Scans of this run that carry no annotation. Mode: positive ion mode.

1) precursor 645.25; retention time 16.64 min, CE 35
mz, relative abundance
239.12, 5
267.10, 28
285.17, 36
303.12, 100
464.48, 7
465.10, 63
626.88, 35

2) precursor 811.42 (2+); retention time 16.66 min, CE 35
mz, relative abundance
666.23, 23
667.02, 9
679.73, 16
680.41, 79
681.48, 5
722.23, 4
722.83, 14
723.49, 9
727.70, 7
728.49, 7
736.69, 100
737.41, 41
788.16, 17
788.88, 6
793.49, 12
995.49, 7
1065.45, 11
1066.39, 9
1164.51, 15
1165.45, 27
1166.44, 8
1221.46, 7
1222.53, 17
1223.45, 5

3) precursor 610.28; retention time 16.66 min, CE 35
mz, relative abundance
195.10, 18
236.17, 10
365.18, 14
366.18, 6
368.21, 11
397.20, 100
398.24, 24
436.14, 12
448.11, 98
449.19, 25
577.19, 24
578.26, 9

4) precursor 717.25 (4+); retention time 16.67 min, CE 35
mz, relative abundance
670.30, 31
680.71, 46
687.88, 28
690.57, 32
691.72, 22
695.45, 64
697.24, 37
699.63, 60
701.47, 100
702.07, 72
703.60, 53
704.35, 40
870.47, 35
879.45, 23
893.16, 79
898.58, 41
899.19, 72
902.76, 24
903.95, 25
906.83, 29
907.66, 25
911.62, 26
916.73, 45
917.63, 21
920.95, 49
922.70, 52
926.75, 33
932.67, 32

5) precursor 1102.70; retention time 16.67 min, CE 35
mz, relative abundance
339.15, 9
485.27, 10
486.29, 19
487.28, 9
514.15, 5
515.20, 4
607.24, 5
608.18, 6
647.24, 21
648.27, 20
665.25, 68
666.28, 100
731.25, 4
892.19, 11
893.27, 7
971.32, 4
1044.42, 19
1084.51, 35

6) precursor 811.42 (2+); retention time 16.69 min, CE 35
mz, relative abundance
666.04, 23
667.00, 5
680.02, 64
680.95, 17
722.68, 18
728.03, 4
736.59, 100
737.45, 16
788.08, 13
793.48, 9
994.28, 4
995.37, 4
1065.40, 8
1066.45, 6
1164.45, 18
1165.41, 17
1166.42, 6
1221.43, 10
1222.47, 12

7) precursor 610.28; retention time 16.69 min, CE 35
mz, relative abundance
195.13, 17
236.12, 8
365.22, 13
368.19, 10
397.23, 98
398.21, 24
436.13, 13
448.16, 100
449.14, 26
577.20, 25
578.26, 9

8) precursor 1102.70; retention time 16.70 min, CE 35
mz, relative abundance
339.16, 5
485.38, 9
486.38, 12
487.24, 7
607.17, 13
608.17, 14
632.32, 7
647.18, 22
648.36, 25
665.27, 68
666.25, 100
712.66, 5
746.38, 5
834.32, 4
874.34, 4
892.22, 7
893.33, 8
971.48, 6
989.37, 5
1043.78, 7
1044.48, 26
1084.46, 34

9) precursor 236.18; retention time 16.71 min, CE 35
mz, relative abundance
86.16, 100
87.17, 11

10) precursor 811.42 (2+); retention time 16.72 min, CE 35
mz, relative abundance
666.05, 21
666.91, 5
679.73, 32
680.46, 45
722.61, 16
736.58, 100
737.46, 18
788.07, 15
788.98, 6
793.17, 6
793.96, 5
1065.41, 8
1066.40, 7
1164.47, 17
1165.47, 13
1166.51, 5
1221.45, 9
1222.55, 6

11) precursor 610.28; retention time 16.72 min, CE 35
mz, relative abundance
195.17, 18
236.18, 9
365.18, 14
366.22, 5
368.20, 10
397.24, 98
398.25, 25
436.14, 11
448.15, 100
449.23, 24
577.25, 23
578.32, 8

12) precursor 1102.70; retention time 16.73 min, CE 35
mz, relative abundance
339.04, 5
357.14, 5
485.27, 13
486.14, 22
487.37, 5
504.23, 6
514.20, 4
607.29, 11
608.34, 12
647.25, 19
648.34, 22
665.26, 70
666.31, 100
834.32, 4
835.43, 4
874.39, 4
892.37, 13
893.33, 8
971.45, 4
989.39, 8
1044.31, 34
1084.57, 43

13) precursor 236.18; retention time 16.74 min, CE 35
mz, relative abundance
86.15, 100
87.17, 14

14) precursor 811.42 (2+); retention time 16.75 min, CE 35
mz, relative abundance
666.06, 19
666.88, 5
679.75, 31
680.44, 39
722.37, 9
723.08, 10
727.60, 6
736.55, 100
737.44, 16
788.08, 16
793.55, 7
994.36, 5
1065.34, 7
1066.41, 7
1164.45, 17
1165.42, 16
1166.48, 5
1221.48, 11
1222.46, 11

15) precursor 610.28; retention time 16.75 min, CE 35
mz, relative abundance
195.14, 16
236.19, 9
365.22, 15
366.24, 5
368.16, 12
397.22, 100
398.20, 23
436.10, 12
448.17, 95
449.23, 24
577.20, 22
578.31, 10

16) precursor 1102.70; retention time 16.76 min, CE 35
mz, relative abundance
339.21, 7
485.29, 13
486.20, 19
487.30, 8
504.29, 4
607.18, 12
608.25, 11
620.29, 4
647.18, 16
648.33, 27
665.21, 75
666.29, 100
834.48, 7
892.20, 11
893.11, 9
971.58, 6
1044.33, 31
1084.50, 48

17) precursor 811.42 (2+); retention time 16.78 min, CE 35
mz, relative abundance
308.17, 6
657.44, 4
665.80, 15
666.57, 21
672.16, 4
680.13, 86
681.05, 20
722.70, 26
723.53, 7
727.72, 6
736.29, 45
736.96, 100
737.89, 9
788.27, 16
788.98, 5
793.22, 9
794.07, 8
994.49, 7
995.54, 5
1065.37, 8
1066.30, 10
1164.48, 22
1165.47, 21
1166.44, 8
1221.46, 8
1222.41, 15

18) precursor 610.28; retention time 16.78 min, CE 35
mz, relative abundance
195.09, 16
236.19, 8
365.19, 15
366.25, 5
368.26, 9
397.19, 97
398.23, 22
436.11, 14
448.18, 100
449.26, 20
577.17, 21
578.24, 7

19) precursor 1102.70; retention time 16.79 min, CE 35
mz, relative abundance
339.24, 5
391.35, 6
485.29, 13
486.32, 21
487.27, 6
504.19, 9
505.11, 4
514.26, 7
536.29, 4
607.22, 7
608.27, 6
633.41, 6
647.34, 15
648.33, 25
665.20, 59
666.19, 100
835.16, 4
860.18, 5
892.21, 9
893.38, 9
971.45, 6
989.36, 8
1043.24, 6
1044.38, 21
1084.57, 28

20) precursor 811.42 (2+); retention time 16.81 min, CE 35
mz, relative abundance
308.22, 5
666.02, 29
666.88, 7
680.06, 100
680.95, 20
722.59, 27
723.51, 7
727.66, 7
728.61, 4
736.26, 81
736.93, 100
737.84, 6
780.41, 4
787.73, 12
788.42, 16
793.54, 11
994.26, 6
995.40, 4
1065.39, 14
1066.40, 9
1164.54, 31
1165.49, 23
1166.49, 5
1221.48, 16
1222.49, 14

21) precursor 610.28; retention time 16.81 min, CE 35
mz, relative abundance
195.13, 19
236.15, 9
365.25, 12
366.24, 6
368.22, 11
397.19, 96
398.23, 24
436.17, 13
448.18, 100
449.19, 21
577.19, 23
578.28, 9

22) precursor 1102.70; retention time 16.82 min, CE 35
mz, relative abundance
485.27, 14
486.24, 24
505.17, 5
536.42, 5
537.23, 4
607.29, 11
608.20, 12
647.30, 22
648.37, 29
665.27, 59
666.22, 100
835.27, 4
874.64, 4
892.59, 9
893.41, 5
989.41, 4
1043.79, 8
1044.40, 22
1084.59, 30

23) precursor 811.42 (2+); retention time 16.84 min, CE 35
mz, relative abundance
666.08, 23
666.83, 5
679.76, 38
680.49, 47
722.61, 18
727.62, 5
728.50, 4
736.54, 100
737.39, 21
788.05, 16
793.50, 8
994.39, 5
1065.45, 9
1066.47, 7
1164.44, 22
1165.50, 15
1166.49, 4
1221.49, 12
1222.49, 9

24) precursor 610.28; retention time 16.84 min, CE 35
mz, relative abundance
195.22, 17
236.17, 10
365.25, 14
366.20, 5
368.15, 12
397.23, 99
398.25, 22
436.10, 15
448.16, 100
449.20, 24
577.23, 25
578.28, 10

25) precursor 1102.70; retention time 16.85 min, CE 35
mz, relative abundance
339.17, 12
485.28, 22
486.25, 19
487.26, 6
504.25, 8
607.28, 15
608.29, 9
647.24, 20
648.33, 25
665.14, 63
666.26, 100
746.31, 7
817.16, 6
892.28, 11
892.99, 6
893.59, 5
971.66, 6
989.05, 5
1043.85, 10
1044.58, 26
1084.56, 39

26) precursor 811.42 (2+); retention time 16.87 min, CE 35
mz, relative abundance
665.78, 12
666.49, 14
679.72, 30
680.45, 46
722.37, 8
723.06, 13
727.52, 6
728.29, 5
736.54, 100
737.42, 19
788.13, 15
793.06, 8
794.01, 4
994.33, 5
1065.35, 8
1066.45, 6
1164.48, 19
1165.51, 15
1221.45, 11
1222.50, 8

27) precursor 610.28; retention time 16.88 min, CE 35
mz, relative abundance
195.15, 18
236.16, 8
365.23, 13
366.24, 5
368.19, 10
397.20, 96
398.21, 23
436.11, 14
448.18, 100
449.27, 19
577.19, 22
578.31, 10

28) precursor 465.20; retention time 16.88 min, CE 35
mz, relative abundance
201.16, 8
219.16, 11
348.09, 14
429.06, 17
447.10, 100

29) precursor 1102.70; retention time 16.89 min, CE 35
mz, relative abundance
339.07, 5
391.30, 6
485.25, 22
486.23, 20
487.30, 7
537.31, 7
599.46, 5
607.27, 7
608.29, 14
647.29, 25
648.32, 28
665.19, 60
666.27, 100
746.19, 5
892.32, 8
893.38, 4
989.41, 5
1044.35, 24
1084.01, 7
1084.68, 32

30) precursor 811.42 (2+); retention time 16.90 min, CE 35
mz, relative abundance
666.04, 21
666.88, 6
680.09, 76
680.97, 14
722.62, 14
723.44, 6
727.69, 5
736.62, 100
737.45, 21
787.89, 9
788.60, 12
793.22, 8
794.05, 5
994.40, 4
1065.41, 9
1066.36, 7
1164.44, 17
1165.45, 17
1166.49, 5
1221.40, 10
1222.48, 9

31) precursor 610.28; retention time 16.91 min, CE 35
mz, relative abundance
195.08, 16
236.26, 10
365.18, 16
366.28, 6
368.14, 10
397.24, 99
398.22, 25
436.13, 13
448.19, 100
449.22, 25
577.24, 24
578.27, 10

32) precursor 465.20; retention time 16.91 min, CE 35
mz, relative abundance
201.12, 8
219.26, 10
348.20, 16
429.08, 16
447.11, 100

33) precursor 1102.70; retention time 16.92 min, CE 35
mz, relative abundance
339.06, 12
391.29, 4
485.26, 9
486.28, 18
487.26, 6
504.29, 5
514.14, 5
607.10, 6
608.38, 9
633.31, 7
647.25, 27
648.26, 20
665.20, 72
666.28, 100
892.41, 7
893.32, 8
971.13, 4
989.43, 4
1043.60, 9
1044.36, 32
1074.33, 4
1083.82, 10
1084.63, 42

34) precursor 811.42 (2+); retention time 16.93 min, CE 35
mz, relative abundance
308.19, 4
665.77, 13
666.50, 20
680.02, 87
680.93, 20
722.63, 22
723.61, 4
727.67, 10
736.27, 65
736.96, 100
787.78, 8
788.43, 17
793.09, 11
793.97, 5
994.28, 6
995.39, 5
1065.37, 12
1066.42, 9
1164.43, 26
1165.46, 19
1166.46, 7
1221.54, 15
1222.47, 10

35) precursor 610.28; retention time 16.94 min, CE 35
mz, relative abundance
174.13, 4
195.18, 19
236.18, 10
365.23, 13
366.25, 6
368.12, 11
397.23, 95
398.23, 26
436.04, 13
448.17, 100
449.15, 25
577.23, 24
578.28, 8

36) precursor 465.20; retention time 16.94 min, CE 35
mz, relative abundance
201.12, 8
219.11, 11
348.17, 16
429.14, 17
447.07, 100

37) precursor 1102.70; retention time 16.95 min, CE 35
mz, relative abundance
357.11, 5
485.29, 23
486.21, 23
487.16, 6
504.15, 4
536.23, 6
599.09, 7
607.22, 14
608.08, 11
633.29, 5
647.23, 23
648.34, 24
665.20, 87
666.24, 100
746.25, 5
834.08, 4
835.22, 4
892.44, 11
893.33, 7
971.42, 7
989.49, 9
1044.40, 34
1084.55, 48

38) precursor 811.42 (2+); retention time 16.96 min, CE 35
mz, relative abundance
665.72, 8
666.45, 17
680.11, 66
681.08, 13
722.63, 20
727.60, 6
736.63, 100
737.45, 21
787.76, 5
788.39, 13
793.14, 6
794.08, 5
1065.33, 7
1066.31, 8
1164.47, 15
1165.41, 15
1166.40, 6
1221.51, 9
1222.46, 7
1223.56, 4

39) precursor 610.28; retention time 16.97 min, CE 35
mz, relative abundance
195.10, 16
236.27, 9
365.22, 12
366.16, 5
368.11, 12
397.22, 96
398.21, 24
436.06, 13
448.17, 100
449.22, 21
577.23, 22
578.20, 9

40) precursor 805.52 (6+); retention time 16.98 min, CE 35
mz, relative abundance
784.28, 17
787.64, 18
788.91, 35
790.23, 23
791.77, 100
887.71, 20
891.32, 40
892.65, 19
905.30, 19
907.77, 18
913.10, 22
914.00, 23
914.82, 16
917.93, 16
920.81, 46
921.73, 40
923.53, 24
927.27, 38
928.20, 27
931.13, 25
940.11, 20
943.47, 24
944.50, 24
1066.74, 22
1110.09, 20
1114.87, 24
1115.72, 27
1130.16, 28

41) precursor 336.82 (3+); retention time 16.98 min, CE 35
mz, relative abundance
288.62, 13
297.82, 13
304.02, 7
312.46, 5
315.55, 13
321.61, 100
396.77, 5
410.66, 5
423.47, 5
432.32, 44
437.41, 6
446.33, 40
455.20, 72
455.80, 29
460.12, 5
460.78, 5
469.33, 49

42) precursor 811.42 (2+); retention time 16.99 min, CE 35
mz, relative abundance
666.03, 22
666.81, 5
679.73, 35
680.46, 45
722.62, 22
727.54, 5
736.55, 100
737.40, 23
788.07, 13
793.16, 7
994.40, 4
1065.34, 9
1066.37, 6
1164.44, 20
1165.44, 13
1221.45, 11
1222.48, 10

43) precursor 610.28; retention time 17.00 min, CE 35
mz, relative abundance
195.14, 17
236.14, 9
365.23, 14
366.26, 5
368.27, 10
397.24, 93
398.32, 25
436.13, 14
448.21, 100
449.22, 22
577.28, 21
578.28, 8

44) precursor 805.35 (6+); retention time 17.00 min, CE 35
mz, relative abundance
772.74, 23
787.54, 35
788.72, 61
789.57, 27
790.52, 18
791.76, 100
904.03, 22
904.97, 18
907.21, 20
913.45, 26
915.51, 26
917.54, 29
918.80, 21
920.50, 26
921.19, 56
926.80, 25
927.68, 26
930.57, 17
931.49, 34
933.86, 18
935.06, 25
940.10, 35
943.97, 42
948.40, 17
952.16, 18
1112.24, 19
1115.24, 23
1129.86, 19

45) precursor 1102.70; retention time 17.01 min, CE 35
mz, relative abundance
339.16, 9
485.26, 13
486.32, 20
487.34, 9
505.37, 4
514.14, 5
607.35, 7
608.28, 8
647.17, 16
648.33, 28
665.22, 69
666.21, 100
892.45, 8
893.38, 7
1044.19, 26
1084.57, 30

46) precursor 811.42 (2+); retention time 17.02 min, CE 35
mz, relative abundance
665.83, 14
666.57, 16
679.73, 35
680.43, 45
722.61, 19
727.98, 7
736.59, 100
737.44, 16
788.12, 15
793.18, 10
994.40, 5
995.44, 4
1065.38, 10
1066.38, 7
1164.46, 20
1165.47, 13
1166.50, 5
1221.44, 11
1222.41, 9

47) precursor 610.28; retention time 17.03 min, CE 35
mz, relative abundance
195.10, 16
236.10, 9
365.17, 14
366.23, 5
368.21, 10
397.15, 98
398.17, 24
436.20, 13
448.17, 100
449.20, 24
577.20, 22
578.27, 10

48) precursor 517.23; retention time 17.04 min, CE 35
mz, relative abundance
223.31, 31
241.10, 7
337.34, 5
355.19, 68
361.19, 8
385.21, 100
454.87, 5
494.05, 20
498.43, 12
503.56, 6
506.49, 11
508.12, 9

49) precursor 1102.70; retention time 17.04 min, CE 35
mz, relative abundance
339.18, 8
485.24, 25
486.17, 24
487.24, 11
504.24, 6
509.06, 7
514.27, 4
599.41, 5
607.17, 12
608.17, 11
647.34, 20
648.37, 29
665.18, 92
666.21, 100
834.38, 8
835.46, 7
860.33, 6
874.74, 4
892.28, 7
893.18, 4
971.49, 7
989.32, 7
1044.21, 44
1074.19, 4
1084.52, 38
1085.43, 4

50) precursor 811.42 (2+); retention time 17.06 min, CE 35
mz, relative abundance
666.08, 22
666.98, 8
680.08, 66
680.92, 19
722.64, 19
727.75, 8
736.60, 100
737.45, 21
787.89, 9
788.68, 13
793.10, 6
793.94, 5
1065.38, 9
1066.41, 6
1164.47, 19
1165.42, 18
1166.41, 7
1221.51, 8
1222.50, 9

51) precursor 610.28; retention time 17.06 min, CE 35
mz, relative abundance
195.11, 19
236.20, 10
365.19, 14
368.14, 13
397.22, 95
398.19, 26
436.17, 11
448.15, 100
449.24, 24
577.23, 24
578.25, 9

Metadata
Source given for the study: Spinacia oleracea
Mass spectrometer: LTQ-FT (Thermo Fisher Scientific)
Sample: organism: Spinacia oleracea; cultivar: Kurohaminstarland; treatment: UV cut film; tissue: leaf
Repository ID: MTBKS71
